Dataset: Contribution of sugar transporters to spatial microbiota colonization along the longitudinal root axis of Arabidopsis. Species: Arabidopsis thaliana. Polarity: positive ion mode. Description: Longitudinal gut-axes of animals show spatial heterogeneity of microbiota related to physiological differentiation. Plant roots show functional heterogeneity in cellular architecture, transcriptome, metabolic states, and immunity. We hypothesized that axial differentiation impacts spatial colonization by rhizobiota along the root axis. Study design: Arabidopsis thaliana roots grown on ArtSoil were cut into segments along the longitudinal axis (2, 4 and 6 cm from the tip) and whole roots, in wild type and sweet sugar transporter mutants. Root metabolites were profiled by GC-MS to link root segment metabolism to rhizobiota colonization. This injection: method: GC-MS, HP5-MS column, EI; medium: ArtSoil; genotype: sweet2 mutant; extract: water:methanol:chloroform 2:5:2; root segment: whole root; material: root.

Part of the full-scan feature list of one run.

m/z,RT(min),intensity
262.0,23.67,2.4e3
319.1,23.67,2.4e3
450.2,23.68,1.3e4
321.1,23.68,1.2e4
232.1,23.68,7.6e3
129.0,23.68,7.5e3
169.0,23.68,5.9e3
189.0,23.68,2.7e3
245.0,23.68,2.4e3
332.0,23.68,2.1e3
231.1,23.68,1.9e3
230.0,23.68,1.7e3
361.2,23.68,1.4e4
103.0,23.68,6.6e3
205.0,23.68,4.6e3
320.1,23.68,2.9e3
233.0,23.68,2.6e3
229.0,23.68,1.7e3
223.0,23.70,2.5e3
355.1,23.70,1.4e4
295.1,23.70,4.7e3
503.1,23.70,3.6e3
401.0,23.70,1.9e3
222.0,23.70,4.4e3
431.1,23.70,3.1e3
369.1,23.70,2.6e3
296.1,23.70,1.8e3
221.1,23.71,1.5e4
429.1,23.71,9.5e3
430.1,23.71,4.6e3
403.0,23.71,2.1e3
415.0,23.71,2.1e3
97.0,23.73,3.0e3
483.4,23.75,2.9e3
216.2,23.92,3.8e3
223.0,23.92,1.9e3
118.1,23.92,5.8e3
233.2,23.92,5.1e3
92.0,23.92,4.8e3
183.1,23.92,4.2e3
182.1,23.92,4.1e3
101.0,23.92,3.9e3
176.1,23.92,3.4e3
345.2,23.92,3.1e3
89.0,23.92,3.0e3
153.1,23.92,2.8e3
344.1,23.92,1.8e3
177.1,23.92,1.5e4
146.1,23.92,1.5e4
175.1,23.92,1.5e4
83.1,23.92,1.5e4
155.1,23.92,1.4e4
117.1,23.92,1.4e4
215.1,23.92,1.3e4
67.1,23.92,1.3e4
189.1,23.92,1.3e4
355.3,23.92,1.2e4
329.3,23.92,1.2e4
303.3,23.92,1.2e4
137.1,23.92,1.2e4
134.1,23.92,1.1e4
171.1,23.92,9.9e3
259.2,23.92,9.7e3
162.1,23.92,9.6e3
185.1,23.92,9.3e3
106.1,23.92,9.2e3
125.1,23.92,9.0e3
214.2,23.92,8.8e3
144.1,23.92,8.7e3
158.1,23.92,8.5e3
99.1,23.92,8.5e3
261.2,23.92,8.2e3
151.1,23.92,8.2e3
187.1,23.92,8.2e3
354.3,23.92,8.1e3
174.1,23.92,7.6e3
283.1,23.92,7.2e3
287.2,23.92,6.7e3
368.3,23.92,6.6e3
273.2,23.92,6.4e3
228.2,23.92,6.3e3
205.1,23.92,6.1e3
179.1,23.92,5.8e3
110.1,23.92,5.8e3
200.1,23.92,5.6e3
288.3,23.92,5.5e3
235.2,23.92,5.4e3
156.1,23.92,5.2e3
196.1,23.92,5.2e3
234.2,23.92,4.8e3
181.1,23.92,4.7e3
116.0,23.92,4.5e3
128.1,23.92,3.8e3
80.1,23.92,3.6e3
178.1,23.92,3.6e3
249.0,23.92,3.4e3
289.2,23.92,3.0e3
70.0,23.92,3.0e3
202.1,23.92,3.0e3
211.1,23.92,3.0e3
188.1,23.92,2.9e3
243.1,23.92,2.6e3
485.4,23.92,2.6e3
250.1,23.92,2.6e3
251.0,23.92,2.5e3
284.1,23.92,2.4e3
242.1,23.92,2.4e3
170.0,23.92,2.4e3
61.0,23.92,2.4e3
194.1,23.92,2.3e3
138.1,23.92,2.3e3
222.1,23.92,2.1e3
212.1,23.92,1.9e3
152.1,23.92,1.8e3
206.0,23.92,1.8e3
291.1,23.92,1.7e3
97.1,23.93,1.6e4
157.1,23.93,1.3e4
199.1,23.93,1.2e4
201.1,23.93,1.2e4
108.1,23.93,1.1e4
132.1,23.93,1.0e4
245.2,23.93,9.6e3
229.2,23.93,8.7e3
302.3,23.93,7.0e3
169.1,23.93,6.9e3
136.1,23.93,6.9e3
221.1,23.93,6.8e3
94.1,23.93,6.7e3
227.1,23.93,6.7e3
115.0,23.93,6.5e3
274.2,23.93,6.3e3
231.2,23.93,6.1e3
241.2,23.93,5.9e3
204.1,23.93,5.4e3
195.0,23.93,5.2e3
172.1,23.93,4.4e3
367.3,23.93,4.2e3
142.0,23.93,4.0e3
301.2,23.93,3.6e3
186.1,23.93,3.6e3
484.4,23.93,3.3e3
104.0,23.93,3.0e3
84.0,23.93,2.8e3
239.1,23.93,2.7e3
339.2,23.93,2.6e3
328.1,23.93,2.5e3
68.1,23.93,2.4e3
198.1,23.93,2.2e3
168.1,23.93,2.2e3
297.1,23.93,2.1e3
180.1,23.93,2.0e3
166.1,23.93,1.9e3
247.2,23.93,1.0e4
197.1,23.93,6.8e3
193.1,23.93,6.2e3
395.4,23.93,5.4e3
219.1,23.93,5.3e3
139.1,23.93,5.3e3
141.1,23.93,4.2e3
353.3,23.93,3.4e3
342.1,23.93,3.3e3
262.2,23.93,2.8e3
315.1,23.93,2.5e3
167.0,23.93,2.3e3
154.0,23.93,1.8e3
346.1,23.93,2.2e3
285.1,23.93,1.8e3
222.0,24.37,2.3e3
295.1,24.38,3.6e3
221.1,24.38,8.1e3
355.1,24.39,7.1e3
430.1,24.41,2.1e3
361.1,24.54,3.4e3
362.1,24.54,1.7e3
575.2,24.55,2.1e3
429.1,24.67,6.8e3
430.1,24.67,3.2e3
355.1,24.67,1.0e4
113.0,24.67,1.9e3
169.0,24.68,1.6e4
221.1,24.68,1.3e4
356.0,24.68,4.2e3
295.1,24.68,4.1e3
245.1,24.68,3.9e3
244.1,24.68,3.2e3
357.1,24.68,2.7e3
289.0,24.68,2.1e3
191.0,24.68,1.6e4
103.0,24.68,1.3e4
331.1,24.68,6.5e3
143.0,24.68,3.8e3
229.1,24.68,3.1e3
503.1,24.68,2.4e3
431.1,24.68,2.2e3
145.0,24.68,2.2e3
104.0,24.68,2.1e3
190.0,24.68,1.9e3
205.1,24.68,1.3e4
206.1,24.68,5.7e3
